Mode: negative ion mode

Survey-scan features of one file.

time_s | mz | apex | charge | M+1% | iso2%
8 | 117.929 | 7.6e4 | - | - | -
11 | 272.884 | 2.7e5 | - | - | -
11 | 195.906 | 1.2e5 | 1 | 10 | -
11 | 192.912 | 4.1e4 | - | - | -
12 | 273.884 | 5.2e4 | - | - | -
13 | 135.030 | 4.7e5 | - | - | -
28 | 146.966 | 4.2e4 | - | - | -
33 | 166.055 | 4.7e5 | - | - | -
35 | 99.009 | 2.1e5 | - | - | -
41 | 166.055 | 4.8e5 | - | - | -
41 | 99.009 | 2.2e5 | - | - | -
52 | 166.055 | 4.9e5 | - | - | -
53 | 129.020 | 2.7e5 | - | - | -
61 | 166.055 | 5.0e5 | - | - | -
66 | 111.009 | 1.8e5 | 1 | 6 | -
73 | 166.055 | 5.2e5 | - | - | -
86 | 810.536 | 2.3e5 | 1 | 49 | -
86 | 865.512 | 9.0e4 | 1 | 60 | -
86 | 819.525 | 7.9e4 | - | - | -
86 | 775.558 | 7.8e4 | - | - | -
86 | 867.526 | 6.3e4 | 1 | 55 | -
86 | 863.574 | 6.1e4 | 1 | 51 | -
86 | 773.542 | 5.9e4 | - | - | -
86 | 907.540 | 4.9e4 | - | - | -
86 | 841.512 | 4.3e4 | 1 | 51 | -
86 | 821.539 | 3.9e4 | 1 | 33 | -
86 | 745.508 | 3.9e4 | - | - | -
87 | 393.770 | 5.2e4 | 2 | 41 | -
87 | 883.543 | 3.5e5 | 1 | 54 | -
87 | 747.523 | 2.1e5 | - | - | -
87 | 786.537 | 1.9e5 | 1 | 44 | -
87 | 484.307 | 1.9e5 | 1 | 24 | -
87 | 836.553 | 1.8e5 | 1 | 54 | -
87 | 760.522 | 1.7e5 | 1 | 43 | 25
87 | 834.535 | 1.6e5 | 1 | 67 | -
87 | 838.570 | 1.4e5 | 1 | 64 | 28
87 | 857.528 | 1.0e5 | 1 | 49 | -
87 | 98.398 | 9.5e4 | - | - | -
87 | 861.559 | 8.9e4 | 1 | 49 | -
87 | 534.303 | 7.8e4 | 1 | 20 | -
87 | 774.548 | 5.4e4 | - | - | -
87 | 98.510 | 4.9e4 | - | - | -
88 | 626.275 | 1.3e5 | 1 | 27 | 7
89 | 750.553 | 5.2e5 | 1 | 43 | 16
89 | 722.519 | 5.1e5 | 1 | 47 | 14
89 | 748.536 | 3.3e5 | 1 | 48 | -
89 | 738.514 | 1.2e5 | 1 | 44 | -
89 | 776.567 | 8.0e4 | 1 | 45 | -
89 | 434.310 | 7.4e4 | 1 | 21 | -
89 | 746.517 | 7.4e4 | - | - | -
89 | 945.365 | 4.6e4 | 1 | 66 | -
90 | 282.281 | 5.6e4 | 1 | 14 | -
90 | 284.260 | 5.4e4 | 1 | 23 | -
90 | 536.506 | 4.6e4 | 1 | 41 | -
90 | 339.201 | 4.5e4 | 1 | 34 | -
90 | 764.531 | 4.7e5 | 1 | 47 | -
90 | 742.544 | 2.7e5 | 1 | 49 | -
90 | 744.560 | 1.8e5 | 1 | 43 | -
90 | 854.601 | 1.4e5 | 1 | 46 | -
90 | 312.292 | 1.2e5 | 1 | 18 | -
90 | 716.529 | 1.2e5 | 1 | 39 | -
90 | 894.594 | 1.1e5 | 1 | 57 | -
90 | 892.579 | 1.1e5 | 1 | 53 | -
90 | 311.170 | 8.4e4 | 1 | 19 | -
90 | 714.514 | 8.2e4 | 1 | 46 | -
90 | 890.563 | 7.1e4 | - | - | -
90 | 827.570 | 6.2e4 | - | - | -
90 | 852.585 | 6.0e4 | - | - | -
90 | 740.529 | 5.5e4 | 1 | 43 | -
90 | 700.535 | 5.4e4 | - | - | -
90 | 916.577 | 5.3e4 | 1 | 72 | -
90 | 857.619 | 4.6e4 | 1 | 27 | -
90 | 85.174 | 4.3e4 | - | - | -
92 | 699.502 | 6.2e4 | - | - | -
92 | 698.564 | 4.6e4 | - | - | -
92 | 844.579 | 2.7e5 | 1 | 42 | -
92 | 866.564 | 1.4e5 | 1 | 52 | -
92 | 896.610 | 9.1e4 | - | - | -
92 | 804.583 | 6.0e4 | 1 | 59 | -
92 | 736.535 | 4.9e4 | - | - | -
93 | 325.185 | 9.1e4 | - | - | -
93 | 673.487 | 5.9e4 | 1 | 37 | -
93 | 818.562 | 5.4e5 | 1 | 49 | -
93 | 828.582 | 1.8e5 | 1 | 53 | 30
93 | 369.982 | 1.8e5 | 1 | 8 | 4
93 | 826.567 | 1.1e5 | - | - | -
93 | 806.562 | 1.0e5 | - | - | -
93 | 840.549 | 1.0e5 | - | - | -
93 | 265.149 | 9.8e4 | 1 | 11 | -
93 | 856.616 | 9.7e4 | - | - | -
93 | 298.944 | 7.9e4 | - | - | -
93 | 91.178 | 6.4e4 | - | - | -
93 | 918.594 | 5.2e4 | 1 | 45 | -
93 | 834.592 | 5.2e4 | 1 | 58 | -
93 | 779.574 | 4.2e4 | - | - | -
93 | 700.505 | 4.1e4 | - | - | -
93 | 269.249 | 4.0e4 | 1 | 28 | -
95 | 447.136 | 1.8e5 | 1 | 19 | -
95 | 336.328 | 7.8e4 | - | - | -
95 | 790.532 | 8.7e4 | 1 | 48 | -
95 | 806.598 | 7.9e4 | 1 | 58 | -
95 | 832.578 | 7.9e4 | 1 | 59 | -
95 | 816.546 | 7.8e4 | 1 | 48 | -
96 | 778.572 | 7.8e4 | - | - | -
96 | 841.553 | 6.3e4 | - | - | -
96 | 220.179 | 5.4e4 | - | - | -
96 | 897.613 | 5.4e4 | - | - | -
96 | 313.079 | 4.8e4 | - | - | -
96 | 437.242 | 4.6e4 | - | - | -
96 | 388.157 | 4.3e4 | 1 | 29 | -
96 | 814.530 | 3.9e4 | 1 | 52 | -
96 | 390.241 | 3.8e4 | - | - | -
98 | 239.060 | 1.2e5 | - | - | -
98 | 253.218 | 4.3e4 | - | - | -
98 | 763.569 | 4.6e5 | 1 | 43 | 15
98 | 281.249 | 1.4e5 | - | - | -
98 | 860.619 | 1.1e5 | 1 | 50 | 25
98 | 223.029 | 7.5e4 | - | - | -
98 | 761.554 | 6.7e4 | 1 | 64 | -
98 | 807.567 | 4.7e4 | - | - | -
98 | 241.218 | 4.5e4 | - | - | -
99 | 269.140 | 2.0e5 | 1 | 16 | -
99 | 671.469 | 3.9e4 | - | - | -
102 | 294.180 | 5.9e4 | 1 | 7 | -
104 | 253.145 | 4.2e4 | - | - | -
105 | 616.475 | 5.7e4 | - | - | -
109 | 584.359 | 7.5e4 | - | - | -
112 | 238.109 | 3.8e4 | - | - | -
118 | 205.160 | 9.5e4 | 1 | 21 | -
121 | 185.155 | 8.4e4 | - | - | -
124 | 498.291 | 6.9e4 | 1 | 34 | -
125 | 165.041 | 2.7e5 | - | - | -
126 | 289.102 | 3.1e5 | 1 | 16 | -
126 | 466.111 | 4.2e4 | 1 | 27 | -
127 | 149.098 | 4.3e4 | - | - | -
127 | 226.182 | 4.2e4 | - | - | -
128 | 177.093 | 4.4e4 | - | - | -
129 | 465.107 | 1.9e5 | - | - | -
129 | 480.106 | 1.2e5 | - | - | -
129 | 464.111 | 4.9e4 | - | - | -
130 | 481.102 | 4.6e5 | 1 | 16 | -
130 | 482.256 | 4.7e4 | - | - | -
130 | 141.092 | 3.9e4 | - | - | -
131 | 228.161 | 6.6e4 | - | - | -
131 | 448.308 | 5.1e4 | 1 | 37 | -
131 | 437.112 | 4.2e4 | - | - | -
136 | 255.063 | 7.3e4 | - | - | -
136 | 423.085 | 3.9e4 | - | - | -
136 | 276.012 | 6.1e4 | - | - | -
141 | 833.165 | 4.1e4 | 1 | 44 | -
142 | 420.084 | 3.6e5 | - | - | -
142 | 422.084 | 2.2e5 | - | - | -
142 | 453.108 | 1.6e5 | - | - | -
142 | 198.955 | 1.2e5 | - | - | -
142 | 849.164 | 7.1e4 | 1 | 31 | -
142 | 154.948 | 4.9e4 | - | - | -
142 | 183.030 | 4.9e4 | - | - | -
142 | 163.077 | 4.8e4 | - | - | -
142 | 407.091 | 3.9e4 | - | - | -
143 | 404.090 | 2.6e5 | - | - | -
144 | 298.914 | 5.4e4 | - | - | -
144 | 220.937 | 5.0e4 | - | - | -
144 | 257.925 | 3.9e4 | - | - | -
145 | 483.088 | 6.6e4 | - | - | -
145 | 129.056 | 2.0e5 | - | - | -
145 | 177.031 | 1.7e5 | - | - | -
145 | 193.026 | 1.4e5 | - | - | -
145 | 213.964 | 4.8e4 | - | - | -
147 | 258.922 | 1.5e5 | - | - | -
147 | 135.057 | 1.3e5 | - | - | -
147 | 172.958 | 1.3e5 | - | - | -
147 | 167.047 | 7.7e4 | - | - | -
147 | 197.057 | 6.7e4 | - | - | -
148 | 911.199 | 7.2e4 | - | - | -
148 | 116.080 | 6.5e4 | - | - | -
148 | 153.031 | 5.6e4 | - | - | -
149 | 300.085 | 7.4e4 | - | - | -
149 | 588.095 | 6.7e4 | - | - | -
150 | 473.073 | 1.1e5 | - | - | -
150 | 927.193 | 8.0e4 | - | - | -
150 | 137.025 | 6.6e4 | - | - | -
150 | 317.052 | 5.6e4 | - | - | -
151 | 172.992 | 4.6e4 | - | - | -
153 | 587.093 | 2.6e5 | - | - | -
153 | 586.096 | 1.4e5 | - | - | -
153 | 483.081 | 8.3e4 | - | - | -
153 | 173.057 | 6.3e4 | - | - | -
153 | 149.001 | 4.8e4 | - | - | -
153 | 151.040 | 4.2e4 | - | - | -
154 | 192.067 | 1.7e5 | - | - | -
154 | 567.101 | 5.9e4 | - | - | -
156 | 505.099 | 1.4e5 | - | - | -
156 | 273.045 | 5.4e4 | - | - | -
156 | 155.083 | 1.2e5 | - | - | -
157 | 91.022 | 2.9e5 | - | - | -
157 | 989.232 | 1.3e5 | - | - | -
157 | 483.146 | 9.4e4 | - | - | -
157 | 483.154 | 9.3e4 | - | - | -
157 | 988.234 | 5.8e4 | - | - | -
159 | 433.081 | 7.4e4 | - | - | -
159 | 508.118 | 4.5e4 | - | - | -
159 | 520.073 | 7.3e4 | - | - | -
160 | 260.035 | 9.0e4 | - | - | -
160 | 536.096 | 6.9e4 | - | - | -
160 | 541.051 | 5.4e4 | 1 | 37 | -
161 | 272.042 | 5.2e5 | - | - | -
161 | 990.235 | 4.9e4 | - | - | -
161 | 184.026 | 4.7e4 | - | - | -
162 | 449.076 | 2.2e5 | - | - | -
162 | 466.090 | 2.0e5 | - | - | -
162 | 125.036 | 1.6e5 | - | - | -
162 | 169.062 | 9.9e4 | - | - | -
162 | 509.113 | 6.9e4 | - | - | -
162 | 696.167 | 4.0e4 | 1 | 35 | -
162 | 232.024 | 3.9e4 | - | - | -
163 | 555.067 | 4.8e4 | - | - | -
164 | 519.070 | 2.2e5 | - | - | -
164 | 135.945 | 1.8e5 | - | - | -
164 | 417.097 | 9.1e4 | 1 | 21 | -
164 | 577.125 | 7.5e4 | - | - | -
164 | 448.079 | 5.0e4 | - | - | -
164 | 146.035 | 4.6e4 | - | - | -
164 | 232.047 | 4.6e4 | - | - | -
165 | 308.026 | 1.0e5 | - | - | -
165 | 957.207 | 8.5e4 | 1 | 42 | -
167 | 260.029 | 1.9e5 | 2 | 33 | -
167 | 102.020 | 1.8e5 | - | - | -
167 | 453.095 | 1.8e5 | - | - | -
167 | 468.090 | 1.7e5 | - | - | -
167 | 266.068 | 6.2e4 | - | - | -
167 | 240.029 | 5.8e4 | - | - | -
168 | 112.004 | 7.4e4 | - | - | -
168 | 168.031 | 7.1e4 | - | - | -
168 | 254.699 | 5.0e4 | 3 | 73 | -
170 | 101.061 | 2.4e5 | - | - | -
170 | 186.041 | 1.8e5 | - | - | -
170 | 190.055 | 1.2e5 | - | - | -
170 | 172.026 | 4.5e4 | - | - | -
171 | 394.105 | 7.1e4 | - | - | -
171 | 395.102 | 2.9e5 | - | - | -
171 | 138.020 | 7.7e4 | - | - | -
171 | 956.209 | 4.3e4 | - | - | -
172 | 419.065 | 4.4e5 | 1 | 16 | -
172 | 417.085 | 9.8e4 | - | - | -
172 | 418.069 | 9.8e4 | - | - | -
172 | 386.004 | 7.5e4 | - | - | -
172 | 393.086 | 4.0e4 | - | - | -
173 | 418.081 | 3.7e5 | 1 | 16 | -
173 | 390.074 | 2.1e5 | - | - | -
173 | 929.209 | 1.9e5 | 1 | 36 | -
173 | 309.010 | 1.3e5 | - | - | -
173 | 143.035 | 1.1e5 | - | - | -
173 | 157.015 | 6.6e4 | - | - | -
173 | 896.186 | 5.8e4 | - | - | -
173 | 155.047 | 5.5e4 | - | - | -
173 | 288.055 | 5.0e4 | - | - | -
173 | 507.079 | 4.1e4 | - | - | -
174 | 897.183 | 1.3e5 | 1 | 42 | -
174 | 439.092 | 9.5e4 | - | - | -
174 | 928.212 | 8.4e4 | - | - | -
174 | 158.010 | 4.3e4 | - | - | -
175 | 362.074 | 3.6e5 | - | - | -
175 | 548.107 | 1.3e5 | 1 | 29 | -
176 | 869.189 | 1.4e5 | 1 | 36 | -
176 | 868.192 | 6.9e4 | - | - | -
176 | 527.069 | 6.6e4 | 1 | 20 | -
176 | 975.216 | 4.3e4 | - | - | -
177 | 445.079 | 8.4e4 | - | - | -
177 | 396.105 | 4.3e4 | - | - | -
177 | 131.035 | 2.8e5 | - | - | -
177 | 367.090 | 1.4e5 | - | - | -
177 | 915.194 | 8.0e4 | 1 | 34 | -
178 | 231.032 | 5.2e4 | - | - | -
179 | 100.041 | 5.3e4 | - | - | -
180 | 130.015 | 4.4e4 | - | - | -
182 | 196.062 | 1.3e5 | - | - | -
182 | 183.078 | 6.8e4 | - | - | -
182 | 162.049 | 6.5e4 | - | - | -
182 | 176.039 | 6.4e4 | - | - | -
182 | 214.036 | 5.2e4 | - | - | -
183 | 565.125 | 2.7e5 | - | - | -
183 | 435.060 | 2.3e5 | - | - | -
183 | 353.050 | 1.7e5 | 1 | 19 | -
183 | 379.053 | 1.1e5 | 1 | 17 | -
183 | 283.058 | 1.0e5 | - | - | -
183 | 434.064 | 5.8e4 | - | - | -
183 | 344.064 | 4.9e4 | - | - | -
185 | 564.128 | 7.0e4 | - | - | -
185 | 271.058 | 6.6e4 | - | - | -
186 | 187.025 | 3.9e5 | - | - | -
186 | 256.047 | 2.2e5 | - | - | -
186 | 257.031 | 4.6e4 | - | - | -
188 | 88.988 | 8.7e4 | - | - | -
188 | 203.068 | 8.0e4 | - | - | -
188 | 566.128 | 5.7e4 | - | - | -
188 | 114.937 | 5.6e4 | - | - | -
188 | 103.999 | 4.4e4 | - | - | -
188 | 204.982 | 4.1e4 | - | - | -
189 | 244.047 | 4.1e5 | 1 | 11 | -
189 | 362.091 | 6.5e4 | - | - | -
189 | 186.018 | 5.5e4 | - | - | -
189 | 159.030 | 5.4e4 | - | - | -
189 | 436.064 | 4.6e4 | - | - | -
189 | 239.076 | 4.0e4 | - | - | -
191 | 253.020 | 8.1e4 | - | - | -
191 | 307.085 | 1.5e5 | 1 | 19 | -
191 | 118.023 | 1.2e5 | - | - | -
191 | 254.079 | 1.0e5 | 1 | 18 | -
191 | 130.931 | 8.3e4 | - | - | -
191 | 434.076 | 6.6e4 | - | - | -
192 | 75.009 | 4.1e5 | - | - | -
192 | 238.073 | 3.0e5 | - | - | -
192 | 174.041 | 1.9e5 | - | - | -
192 | 390.086 | 1.6e5 | 1 | 14 | -
192 | 365.038 | 1.1e5 | 1 | 14 | -
192 | 286.105 | 5.7e4 | - | - | -
192 | 202.036 | 4.7e4 | - | - | -
192 | 218.031 | 4.5e4 | - | - | -
192 | 132.930 | 3.9e4 | - | - | -
194 | 306.089 | 4.0e4 | - | - | -
194 | 119.035 | 1.2e5 | - | - | -
194 | 194.058 | 6.5e4 | - | - | -
194 | 273.073 | 4.3e4 | - | - | -
195 | 334.084 | 1.4e5 | - | - | -
195 | 389.090 | 6.6e4 | - | - | -
195 | 199.073 | 6.1e4 | - | - | -
195 | 185.057 | 5.8e4 | - | - | -
195 | 209.062 | 5.1e4 | - | - | -
195 | 159.067 | 4.4e4 | - | - | -
195 | 809.165 | 3.9e4 | - | - | -
198 | 335.080 | 5.5e5 | 1 | 12 | -
198 | 87.009 | 2.9e5 | - | - | -
198 | 269.031 | 1.4e5 | - | - | -
198 | 167.047 | 8.5e4 | - | - | -
198 | 203.037 | 6.8e4 | - | - | -
198 | 182.046 | 5.8e4 | - | - | -
198 | 123.902 | 5.6e4 | - | - | -
200 | 378.074 | 3.3e5 | - | - | -
200 | 406.069 | 3.3e5 | - | - | -
200 | 258.062 | 1.5e5 | - | - | -
200 | 87.045 | 1.5e5 | - | - | -
200 | 348.063 | 8.0e4 | - | - | -
200 | 243.063 | 7.2e4 | - | - | -
200 | 145.009 | 6.7e4 | - | - | -
200 | 375.039 | 6.0e4 | - | - | -
200 | 350.063 | 5.8e4 | - | - | -
200 | 205.025 | 5.7e4 | - | - | -
200 | 145.020 | 5.1e4 | - | - | -
200 | 425.075 | 4.7e4 | - | - | -
201 | 127.004 | 4.3e5 | - | - | -
201 | 202.013 | 3.8e5 | - | - | -
201 | 121.041 | 1.5e5 | - | - | -
201 | 111.057 | 1.2e5 | - | - | -
201 | 154.015 | 9.0e4 | - | - | -
201 | 396.051 | 5.7e4 | - | - | -
201 | 103.999 | 4.5e4 | - | - | -
201 | 183.013 | 4.5e4 | - | - | -
203 | 228.052 | 3.5e5 | - | - | -
203 | 204.024 | 2.5e5 | - | - | -
203 | 135.057 | 2.1e5 | - | - | -
203 | 188.021 | 1.6e5 | - | - | -
203 | 236.005 | 1.5e5 | - | - | -
203 | 222.034 | 1.3e5 | - | - | -
203 | 189.005 | 1.3e5 | - | - | -
203 | 168.067 | 7.8e4 | - | - | -
205 | 425.059 | 3.3e5 | 1 | 18 | -
205 | 436.092 | 8.0e4 | 1 | 13 | -
205 | 145.009 | 7.8e4 | - | - | -
205 | 451.057 | 7.3e4 | 1 | 16 | -
205 | 169.015 | 4.5e4 | - | - | -
205 | 293.069 | 4.0e4 | - | - | -
206 | 349.059 | 3.0e5 | - | - | -
206 | 229.036 | 4.5e4 | - | - | -
206 | 116.007 | 6.4e4 | - | - | -
207 | 394.053 | 5.0e4 | - | - | -
207 | 229.055 | 4.4e4 | - | - | -
208 | 316.068 | 6.5e4 | - | - | -
208 | 145.061 | 4.4e4 | - | - | -
209 | 334.083 | 5.0e4 | - | - | -
209 | 151.052 | 5.8e4 | - | - | -
210 | 385.064 | 1.4e5 | - | - | -
210 | 275.041 | 1.3e5 | - | - | -
210 | 392.053 | 1.1e5 | - | - | -
210 | 406.081 | 5.0e4 | - | - | -
211 | 268.047 | 2.7e5 | - | - | -
211 | 321.064 | 1.9e5 | 1 | 13 | -
211 | 212.057 | 1.6e5 | - | - | -
211 | 203.003 | 8.1e4 | - | - | -
211 | 320.068 | 5.2e4 | - | - | -
211 | 85.005 | 3.8e4 | - | - | -
212 | 129.015 | 4.4e4 | - | - | -
215 | 153.031 | 6.7e4 | - | - | -
215 | 266.999 | 6.4e4 | - | - | -
215 | 184.062 | 3.8e4 | - | - | -
217 | 185.010 | 6.7e4 | - | - | -
218 | 507.118 | 5.3e4 | - | - | -
218 | 145.020 | 4.6e4 | - | - | -
218 | 287.089 | 3.8e4 | - | - | -
220 | 133.015 | 4.1e5 | 1 | 6 | -
220 | 220.047 | 6.9e4 | - | - | -
